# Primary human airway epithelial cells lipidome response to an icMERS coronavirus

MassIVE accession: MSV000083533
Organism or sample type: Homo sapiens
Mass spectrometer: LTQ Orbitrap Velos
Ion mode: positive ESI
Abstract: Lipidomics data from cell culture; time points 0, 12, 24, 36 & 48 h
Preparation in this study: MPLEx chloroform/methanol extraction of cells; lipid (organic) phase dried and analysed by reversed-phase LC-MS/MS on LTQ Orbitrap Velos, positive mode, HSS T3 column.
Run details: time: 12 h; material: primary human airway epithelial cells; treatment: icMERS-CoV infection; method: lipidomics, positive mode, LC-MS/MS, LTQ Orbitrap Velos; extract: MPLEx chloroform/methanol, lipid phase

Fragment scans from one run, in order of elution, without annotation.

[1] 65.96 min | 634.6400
```text
264.332/0.25
265.305/0.34
266.301/0.12
604.759/0.14
615.910/0.13
616.759/1.00
617.555/0.05
```

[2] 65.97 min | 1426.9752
```text
106.884/0.05
113.064/0.05
127.036/0.05
203.845/0.06
217.770/0.05
256.959/0.15
272.180/0.05
274.969/1.00
275.974/0.11
276.974/0.30
296.215/0.05
548.467/0.07
575.503/0.15
576.508/0.39
577.510/0.41
578.510/0.21
832.530/0.06
1058.719/0.06
1160.483/0.07
1240.298/0.05
1269.586/0.13
1301.424/0.05
```

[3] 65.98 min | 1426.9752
```text
575.598/0.10
576.665/0.46
577.632/0.33
578.610/0.22
579.620/0.05
605.750/0.06
822.709/0.06
823.723/0.10
824.766/0.15
831.932/0.04
833.697/0.08
834.919/0.03
835.751/0.08
849.714/0.21
850.663/0.51
851.662/1.00
852.647/0.89
853.638/0.49
878.688/0.12
879.625/0.12
880.738/0.08
1410.403/0.05
```

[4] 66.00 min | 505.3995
```text
109.147/0.07
123.137/0.05
125.124/0.04
137.160/0.04
151.190/0.08
165.122/0.04
193.122/0.16
207.218/0.07
211.194/0.03
267.318/0.05
281.322/0.09
283.138/0.06
393.469/0.08
417.403/0.11
435.657/0.07
445.429/0.05
449.542/0.06
459.530/0.05
463.558/0.04
487.529/1.00
488.455/0.17
497.069/0.08
```

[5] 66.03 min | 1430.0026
```text
578.687/0.30
605.931/0.13
609.209/0.20
829.688/0.20
837.696/0.25
851.672/0.44
852.581/0.49
853.668/1.00
854.693/0.30
881.680/0.27
893.752/0.16
966.127/0.17
1089.111/0.15
1111.486/0.22
1157.820/0.13
1225.943/0.14
1301.982/0.19
1356.472/0.16
1369.650/0.13
1411.173/0.14
1412.362/0.43
1413.561/0.32
```

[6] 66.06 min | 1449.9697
```text
573.599/0.06
575.599/0.34
601.576/0.35
603.696/0.06
629.625/0.03
821.667/0.07
831.610/0.03
847.573/0.18
849.575/0.88
850.580/0.04
857.603/0.04
875.569/1.00
876.494/0.04
877.602/0.18
903.627/0.08
```

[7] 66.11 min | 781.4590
```text
340.028/0.14
390.345/0.04
407.442/1.00
762.957/0.07
764.373/0.33
```

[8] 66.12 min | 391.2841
```text
71.100/0.13
113.081/0.33
149.052/0.81
167.001/0.15
261.175/0.19
279.172/1.00
373.356/0.05
```

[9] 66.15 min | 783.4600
```text
184.051/0.04
340.084/0.12
341.034/0.07
342.037/0.13
389.409/0.35
390.425/0.30
391.439/0.38
392.358/0.26
393.314/0.14
407.455/0.90
408.468/0.57
409.467/0.81
599.598/0.17
600.582/0.09
602.761/0.03
642.732/0.04
723.624/1.00
724.590/0.63
739.634/0.03
764.810/0.18
765.749/0.36
766.527/0.52
```

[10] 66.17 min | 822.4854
```text
184.111/0.10
495.665/0.04
521.687/0.08
523.729/0.05
548.405/0.26
551.655/0.06
556.638/0.04
577.670/0.04
605.679/0.04
639.638/0.08
642.769/0.09
681.746/0.06
698.820/0.09
762.716/0.07
763.709/1.00
764.781/0.04
777.161/0.04
779.810/0.09
787.223/0.04
803.966/0.05
805.047/0.30
805.867/0.10
```

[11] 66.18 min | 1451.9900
```text
95.086/0.07
109.101/0.03
135.117/0.04
176.992/0.03
195.003/0.03
256.959/0.11
265.253/0.04
274.969/1.00
275.973/0.08
276.973/0.04
573.490/0.03
574.492/0.04
575.502/0.16
576.507/0.20
577.510/0.11
601.518/0.14
602.522/0.18
603.528/0.13
604.539/0.04
```

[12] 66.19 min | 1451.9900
```text
573.654/0.06
575.599/0.28
576.610/0.35
577.591/0.13
601.638/0.27
602.626/0.33
603.656/0.24
604.658/0.09
821.554/0.06
822.514/0.06
847.589/0.16
848.620/0.23
849.605/0.78
850.613/0.91
851.600/0.56
858.683/0.06
875.621/0.61
876.628/1.00
877.606/0.73
878.609/0.21
879.608/0.12
904.672/0.10
```

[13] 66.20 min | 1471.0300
```text
573.672/0.13
575.591/0.28
601.855/0.17
843.580/0.12
851.516/0.16
853.663/0.61
869.735/0.27
871.678/0.76
875.873/0.19
876.609/0.09
877.679/0.37
878.704/0.10
879.664/0.81
881.687/0.17
894.710/0.11
896.678/0.23
897.739/1.00
899.134/0.19
924.755/0.10
1188.604/0.14
1216.167/0.18
1453.192/0.15
```

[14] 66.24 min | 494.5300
```text
244.265/0.06
272.285/0.07
383.279/0.10
394.257/0.03
408.451/0.03
418.444/0.04
419.418/0.04
439.243/1.00
440.215/0.05
451.540/0.04
459.426/0.03
463.727/0.04
476.509/0.71
477.507/0.23
```

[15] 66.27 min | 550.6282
```text
284.295/0.11
550.630/1.00
```

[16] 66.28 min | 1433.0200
```text
449.350/0.22
573.844/0.23
613.850/0.34
736.587/0.33
822.169/0.35
828.304/0.55
830.926/0.50
839.784/0.50
854.646/0.69
858.652/1.00
871.790/0.24
872.420/0.33
913.943/0.27
967.720/0.27
1023.602/0.55
1127.205/0.40
1167.099/0.33
1192.715/0.28
1279.534/0.23
1414.488/0.51
1415.264/0.37
1416.065/0.58
```

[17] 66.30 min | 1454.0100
```text
95.085/0.09
256.957/0.11
274.970/1.00
275.973/0.14
276.973/0.28
290.943/0.24
452.756/0.06
487.936/0.06
575.500/0.11
576.506/0.17
577.509/0.18
578.519/0.09
601.505/0.07
602.525/0.11
603.530/0.19
604.533/0.13
863.666/0.06
1151.346/0.06
1158.536/0.07
1269.623/0.14
1300.894/0.07
1348.830/0.06
```

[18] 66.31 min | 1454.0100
```text
574.629/0.11
575.660/0.18
576.588/0.32
577.667/0.30
602.587/0.25
603.686/0.17
604.710/0.16
847.706/0.16
848.744/0.13
849.691/0.34
850.706/0.46
851.607/0.72
852.553/0.64
853.638/0.22
865.675/0.40
875.757/0.19
876.690/0.52
877.716/0.76
878.625/0.67
879.719/1.00
880.732/0.21
893.733/0.11
```

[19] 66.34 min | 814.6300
```text
184.005/1.00
185.031/0.06
390.338/0.06
391.402/0.12
392.349/0.07
424.435/0.04
629.726/0.14
673.775/0.11
796.918/0.20
```

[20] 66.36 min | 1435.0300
```text
549.750/0.21
575.664/0.37
576.610/0.36
600.831/0.49
629.707/0.19
653.856/0.21
805.601/0.18
854.673/0.22
858.718/0.19
859.690/1.00
860.683/0.45
872.901/0.18
932.032/0.23
948.200/0.25
970.538/0.29
1089.578/0.30
1179.467/0.20
1303.478/0.18
1375.332/0.20
1399.347/0.21
1416.823/0.48
1417.688/0.48
```

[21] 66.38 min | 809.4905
```text
625.724/0.04
626.715/0.17
749.735/0.10
750.659/1.00
751.657/0.03
766.844/0.19
790.961/0.04
791.792/0.11
```

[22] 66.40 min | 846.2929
```text
149.045/0.58
167.056/0.20
184.073/0.35
185.077/0.04
207.032/0.04
209.012/0.04
221.084/1.00
225.043/0.89
227.022/0.04
239.095/0.73
281.051/0.23
285.012/0.04
295.103/0.33
299.062/0.53
313.114/0.07
355.070/0.15
359.029/0.04
369.122/0.13
```

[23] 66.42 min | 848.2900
```text
149.045/0.78
151.042/0.11
167.056/0.26
184.073/0.09
221.084/0.95
222.084/0.24
223.081/0.21
225.043/1.00
226.043/0.22
227.039/0.21
239.095/0.65
240.096/0.17
241.092/0.16
281.051/0.21
283.050/0.08
295.103/0.22
296.103/0.10
297.101/0.08
299.062/0.45
300.063/0.17
301.059/0.16
355.071/0.09
```

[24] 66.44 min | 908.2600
```text
149.045/1.00
167.055/0.38
221.084/0.63
222.085/0.15
225.043/0.65
239.095/0.51
281.051/0.31
285.010/0.65
286.009/0.21
287.006/0.22
299.062/0.67
300.062/0.27
301.058/0.22
341.019/0.28
343.017/0.15
344.974/0.14
355.069/0.42
356.071/0.20
357.068/0.24
359.029/0.84
360.029/0.35
361.026/0.45
```

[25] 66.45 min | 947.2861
```text
609.424/0.14
647.499/0.16
665.558/0.14
676.236/0.18
703.779/0.18
720.736/0.19
731.812/0.16
779.021/0.16
784.036/0.15
816.030/0.15
826.914/0.15
861.887/0.24
862.973/0.15
886.911/0.31
887.783/0.15
888.900/0.24
901.941/0.14
911.198/0.17
912.024/0.54
913.072/0.46
928.969/0.69
930.014/1.00
```

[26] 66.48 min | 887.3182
```text
184.128/0.30
533.456/0.05
551.709/0.08
573.483/0.05
592.806/0.06
606.812/0.05
614.705/0.08
627.927/0.05
633.299/0.05
671.627/0.06
701.861/0.07
702.788/0.07
740.969/0.06
756.203/0.05
798.693/0.06
799.891/0.18
827.286/0.12
844.952/0.10
851.889/0.20
869.008/1.00
869.931/0.51
870.794/0.25
```

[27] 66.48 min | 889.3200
```text
469.518/0.11
564.791/0.13
604.407/0.09
615.775/0.27
617.520/0.10
636.428/0.11
673.816/0.11
774.780/0.10
789.950/0.13
801.661/0.13
810.721/0.13
818.119/0.09
828.816/0.24
829.847/0.14
830.813/0.65
842.754/0.22
843.852/0.11
848.369/0.09
853.875/0.38
860.972/0.10
871.107/1.00
871.904/0.58
```

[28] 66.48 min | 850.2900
```text
149.045/0.90
151.042/0.34
167.056/0.34
184.074/0.17
221.084/1.00
222.085/0.48
223.081/0.53
225.043/1.00
226.043/0.43
227.040/0.61
239.095/0.73
240.096/0.40
241.092/0.43
274.966/0.14
281.049/0.17
283.048/0.25
295.105/0.26
297.102/0.19
299.061/0.31
300.063/0.25
301.059/0.44
357.067/0.15
```

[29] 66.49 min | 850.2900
```text
207.037/0.36
209.095/0.20
221.046/0.80
222.022/0.40
223.035/0.49
281.030/0.17
282.139/0.14
283.026/0.27
295.100/0.50
296.178/0.55
297.145/0.67
298.092/0.26
369.200/0.59
370.110/0.50
371.209/0.92
372.100/0.42
373.132/0.22
576.612/0.43
790.729/0.25
791.788/0.21
832.034/0.17
833.265/1.00
```

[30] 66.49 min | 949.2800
```text
470.384/0.32
530.585/0.15
578.780/0.18
593.426/0.21
599.639/0.15
604.896/0.15
606.836/0.17
671.896/0.32
763.583/0.20
831.750/0.29
856.098/0.20
863.766/0.49
865.059/0.22
889.903/0.32
890.880/0.27
896.887/0.16
901.887/0.20
913.873/0.22
921.704/0.27
930.799/1.00
931.849/0.79
939.375/0.19
```

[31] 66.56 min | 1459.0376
```text
575.613/0.29
589.696/0.06
601.790/0.07
839.720/0.12
849.646/0.07
853.661/0.46
854.548/0.09
857.614/0.22
859.580/0.14
867.734/0.48
871.666/1.00
872.586/0.10
881.551/0.16
884.913/0.10
885.717/0.82
886.708/0.10
887.665/0.10
898.424/0.12
899.656/0.24
1177.879/0.10
1217.347/0.06
1441.826/0.16
```

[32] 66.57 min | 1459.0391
```text
573.722/0.29
575.858/0.19
602.621/0.22
851.135/0.22
853.823/0.31
854.680/0.21
857.660/0.24
858.603/0.26
865.688/0.53
869.891/0.37
870.690/0.40
871.549/0.62
872.700/0.22
884.633/0.69
885.672/1.00
986.284/0.19
994.434/0.21
1177.726/0.31
1219.132/0.35
1295.417/0.20
1440.290/0.53
1441.314/0.63
```

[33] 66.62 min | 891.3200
```text
522.468/0.08
576.085/0.08
591.660/0.22
592.551/0.08
707.783/0.12
760.883/0.15
762.006/0.13
786.189/0.15
788.359/0.10
797.762/0.08
824.073/0.18
831.089/0.15
831.861/1.00
832.863/0.43
833.828/0.10
845.880/0.08
854.971/0.14
858.069/0.10
859.373/0.09
872.861/0.21
873.858/0.54
874.721/0.21
```

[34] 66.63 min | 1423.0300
```text
548.733/0.09
573.557/0.26
574.645/0.18
575.701/0.30
576.660/0.46
601.681/0.06
602.679/0.11
820.754/0.07
821.657/0.46
822.517/0.28
829.537/0.06
846.590/0.14
847.612/0.71
848.660/0.61
849.662/1.00
850.650/0.64
851.945/0.13
875.084/0.18
875.703/0.24
876.713/0.57
1303.564/0.06
1405.541/0.17
```

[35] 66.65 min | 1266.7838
```text
567.345/0.26
572.684/0.35
628.251/0.29
652.577/0.31
665.661/0.44
667.521/0.23
680.505/0.28
683.611/0.35
687.413/0.27
707.717/0.22
899.006/0.48
956.948/0.26
979.900/0.32
1002.828/0.26
1096.276/0.34
1120.366/0.24
1207.605/0.45
1208.378/0.30
1224.161/0.30
1237.307/0.23
1250.343/1.00
1251.302/0.40
```

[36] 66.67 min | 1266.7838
```text
325.385/0.55
401.453/0.30
540.647/0.28
606.662/0.80
611.578/0.39
612.616/0.34
640.228/0.30
651.500/0.31
661.391/0.59
664.551/0.66
666.377/0.38
905.020/0.62
928.872/0.29
961.916/0.33
966.353/0.35
1105.936/0.39
1179.377/0.38
1192.689/0.42
1206.371/0.58
1216.986/0.34
1248.254/0.80
1249.431/1.00
```

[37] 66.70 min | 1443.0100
```text
290.999/0.15
577.656/0.15
616.889/0.17
742.573/0.15
822.615/0.21
839.526/0.29
840.404/0.18
848.670/0.31
850.699/0.35
853.648/0.19
865.635/0.59
866.646/0.77
867.713/1.00
868.660/0.85
893.723/0.18
894.681/0.20
895.720/0.24
952.047/0.19
1126.218/0.17
1188.306/0.19
1358.288/0.20
1425.126/0.36
```

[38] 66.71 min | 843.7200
```text
184.042/1.00
184.960/0.14
657.729/0.06
658.729/0.63
702.806/0.11
783.891/0.04
825.417/0.09
826.040/0.41
```

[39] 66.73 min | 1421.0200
```text
526.986/0.09
571.460/0.42
633.537/0.39
788.621/0.31
797.638/1.00
813.648/0.35
817.677/0.14
821.630/0.57
822.629/0.62
824.916/0.31
828.584/0.53
846.148/0.49
848.595/0.30
874.551/0.21
1050.665/0.36
1360.892/0.39
1402.750/0.80
1403.728/0.73
```

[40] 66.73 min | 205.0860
```text
118.846/0.44
121.101/0.76
123.115/0.47
130.123/1.00
135.118/0.57
159.118/0.73
163.111/0.69
187.113/0.71
192.979/0.38
193.840/0.48
```

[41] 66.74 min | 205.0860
```text
104.952/0.11
120.087/0.06
121.057/0.26
122.986/0.10
130.045/0.04
131.040/0.14
141.104/0.07
145.081/0.27
149.053/1.00
158.195/0.05
162.858/0.44
164.120/0.07
177.098/0.10
187.143/0.47
188.132/0.59
191.031/0.05
203.077/0.05
```

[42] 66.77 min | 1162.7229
```text
325.216/0.73
340.357/0.29
351.416/0.32
415.352/0.32
444.366/0.41
515.373/0.36
533.458/0.31
551.558/0.45
558.669/0.27
561.494/0.94
563.362/0.40
579.538/0.34
588.333/0.31
665.669/0.31
733.635/0.28
860.773/0.39
990.823/0.63
1128.141/0.43
1144.476/0.28
1145.433/0.97
1146.074/1.00
1154.835/0.34
```

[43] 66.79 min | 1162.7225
```text
325.264/0.54
339.254/0.17
429.281/0.30
441.749/0.15
443.383/0.16
533.394/0.15
548.400/0.17
559.637/0.18
560.549/0.28
561.593/0.35
573.382/0.32
637.755/0.31
651.635/0.32
658.782/0.20
665.555/0.38
703.640/0.23
769.984/0.29
911.971/0.22
989.897/0.22
1067.905/0.46
1144.631/0.36
1145.317/1.00
```

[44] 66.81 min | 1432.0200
```text
331.262/0.11
577.600/0.37
587.590/0.27
600.536/0.17
626.668/0.17
702.822/0.13
716.515/0.21
811.246/0.28
828.643/0.10
855.639/0.34
857.785/0.43
869.876/0.31
1164.031/0.14
1168.368/0.11
1174.515/0.26
1217.986/0.13
1242.408/0.20
1332.354/0.31
1372.407/0.25
1400.324/0.17
1413.276/0.11
1414.333/1.00
```

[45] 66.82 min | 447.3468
```text
85.082/0.17
99.051/0.14
141.030/0.64
148.990/0.03
289.082/1.00
307.162/0.27
431.201/0.05
```

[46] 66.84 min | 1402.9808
```text
515.461/0.37
555.787/0.26
587.553/0.49
701.812/0.26
718.645/0.21
770.647/0.25
798.665/0.28
843.669/0.33
851.895/0.39
852.641/0.24
961.067/0.32
999.022/0.45
1016.000/0.51
1040.090/0.29
1068.115/0.34
1116.279/0.30
1172.089/0.32
1221.900/0.27
1230.704/0.27
1231.489/0.27
1385.342/0.21
1386.347/1.00
```

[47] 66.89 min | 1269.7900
```text
521.395/0.38
619.550/0.28
627.843/0.44
641.545/0.30
643.629/0.37
658.007/0.49
666.553/0.62
667.644/0.90
681.451/0.31
683.626/0.31
714.586/0.32
743.837/0.27
820.975/0.41
903.966/0.51
932.055/0.79
1017.837/0.33
1104.807/0.28
1107.961/0.53
1109.124/0.43
1180.214/0.39
1251.539/0.45
1252.236/1.00
```

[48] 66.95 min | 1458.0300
```text
578.009/0.22
579.712/0.43
605.611/0.32
849.721/0.28
853.692/0.30
854.663/0.62
855.934/0.22
865.446/0.23
867.577/0.35
879.032/0.36
881.688/1.00
883.161/0.33
893.627/0.22
897.855/0.27
898.588/0.24
969.653/0.40
1194.021/0.21
1397.573/0.23
1408.818/0.20
1439.304/0.22
1440.694/0.88
1448.412/0.38
```

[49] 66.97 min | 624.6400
```text
282.344/0.27
300.350/1.00
324.400/0.04
340.420/0.11
369.171/0.34
550.701/0.05
606.123/0.04
606.796/0.87
607.797/0.05
```

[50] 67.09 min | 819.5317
```text
184.099/0.15
322.024/0.16
445.510/0.55
462.936/0.08
463.552/1.00
633.879/0.04
634.816/0.18
800.791/0.07
801.980/0.26
802.789/0.16
```

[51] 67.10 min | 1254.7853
```text
325.243/0.54
354.220/0.24
429.361/0.66
430.328/0.34
457.303/0.31
483.519/0.34
534.455/0.24
561.413/0.36
587.475/0.37
613.588/0.35
627.602/0.27
653.539/0.34
669.499/0.29
692.578/0.43
769.651/0.24
874.771/0.28
926.895/0.25
1003.645/0.34
1004.794/1.00
1082.892/0.64
1196.298/0.25
1238.343/0.38
```

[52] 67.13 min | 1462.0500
```text
575.891/0.24
601.691/0.30
603.659/0.31
835.487/0.28
841.638/0.32
849.727/0.21
851.871/0.20
859.867/0.49
861.750/0.41
863.709/0.20
867.681/0.22
869.620/0.57
872.728/0.29
875.555/0.56
881.636/0.21
885.704/0.31
887.744/1.00
888.736/0.28
889.756/0.18
900.757/0.22
915.842/0.21
1444.583/0.38
```

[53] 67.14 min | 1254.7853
```text
325.181/0.90
351.232/0.26
353.361/0.32
379.315/0.26
429.310/0.52
443.322/0.28
457.346/0.72
483.365/0.37
533.501/0.42
587.428/0.54
665.581/0.35
691.627/0.36
694.745/0.27
769.469/0.83
873.609/0.37
925.727/0.71
1003.821/1.00
1081.850/0.62
1195.150/0.35
1236.243/0.42
1237.363/0.41
1254.777/0.59
```

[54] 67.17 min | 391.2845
```text
113.091/0.29
149.035/0.81
167.024/0.21
261.161/0.17
279.146/1.00
373.413/0.05
```

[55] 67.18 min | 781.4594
```text
340.020/0.15
390.464/0.20
391.376/0.11
392.469/0.08
407.452/1.00
656.862/0.04
721.643/0.12
722.755/0.19
737.694/0.05
746.808/0.06
762.951/0.10
763.825/0.21
764.644/0.35
```

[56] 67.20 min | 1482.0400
```text
576.671/0.21
603.672/0.31
604.679/0.45
605.564/0.21
606.686/0.16
850.735/0.19
851.621/0.40
852.629/0.25
853.568/0.17
875.648/0.17
876.677/0.41
877.643/0.43
878.634/0.68
879.580/1.00
880.785/0.22
881.634/0.16
893.584/0.52
904.828/0.27
905.660/0.37
906.697/0.41
907.676/0.15
1463.699/0.15
```

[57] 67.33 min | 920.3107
```text
149.045/0.63
167.056/0.22
207.032/0.03
221.084/1.00
225.043/0.99
227.022/0.04
239.095/0.76
281.051/0.29
285.009/0.05
295.103/0.29
299.062/0.60
313.114/0.06
355.070/0.16
359.029/0.04
369.122/0.09
```

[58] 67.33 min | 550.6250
```text
270.316/0.15
294.316/0.90
296.331/1.00
298.311/0.15
300.327/0.20
532.582/0.75
```

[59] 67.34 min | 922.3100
```text
149.045/0.70
167.055/0.25
221.084/0.90
222.085/0.22
223.081/0.20
225.043/1.00
226.043/0.20
227.039/0.19
239.095/0.73
240.096/0.18
241.092/0.13
281.051/0.22
282.050/0.06
283.049/0.07
295.103/0.23
296.104/0.09
297.102/0.06
299.062/0.48
300.063/0.15
301.059/0.18
355.071/0.11
369.123/0.06
```

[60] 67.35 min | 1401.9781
```text
416.510/0.18
549.775/0.24
550.696/0.35
551.563/0.22
577.797/0.28
578.969/0.19
580.174/0.35
798.833/0.23
824.919/0.45
825.666/1.00
826.600/0.21
840.587/0.21
841.560/0.26
852.790/0.98
853.690/0.45
972.210/0.22
1075.927/0.18
1123.752/0.18
1279.397/0.29
1352.429/0.34
1382.752/0.38
1384.052/0.44
```

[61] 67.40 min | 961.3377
```text
344.322/0.04
356.138/0.05
516.716/0.03
604.744/0.07
605.711/0.12
618.730/0.04
644.706/0.05
743.874/0.04
769.697/0.06
809.932/0.04
900.147/0.04
902.914/0.11
910.066/0.04
910.950/0.17
916.913/0.04
918.524/0.05
925.999/0.04
927.038/0.39
927.966/0.23
944.122/0.28
944.978/1.00
946.035/0.71
```

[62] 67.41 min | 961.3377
```text
356.162/0.08
603.694/0.09
615.846/0.04
627.821/0.04
629.725/0.05
636.520/0.04
643.761/0.07
770.891/0.04
783.881/0.04
890.000/0.03
902.115/0.07
903.046/0.05
904.043/0.04
907.923/0.05
909.944/0.12
911.040/0.07
925.982/0.40
927.008/0.40
943.118/0.27
943.973/1.00
944.952/0.82
945.978/0.03
```

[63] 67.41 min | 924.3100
```text
149.045/0.75
150.044/0.15
151.042/0.22
167.055/0.31
169.053/0.11
221.084/0.89
222.085/0.42
223.081/0.42
225.043/1.00
226.043/0.38
227.040/0.49
239.095/0.72
240.096/0.32
241.092/0.39
281.052/0.24
283.048/0.15
295.103/0.17
296.104/0.12
297.100/0.20
299.062/0.42
300.062/0.24
301.059/0.37
```
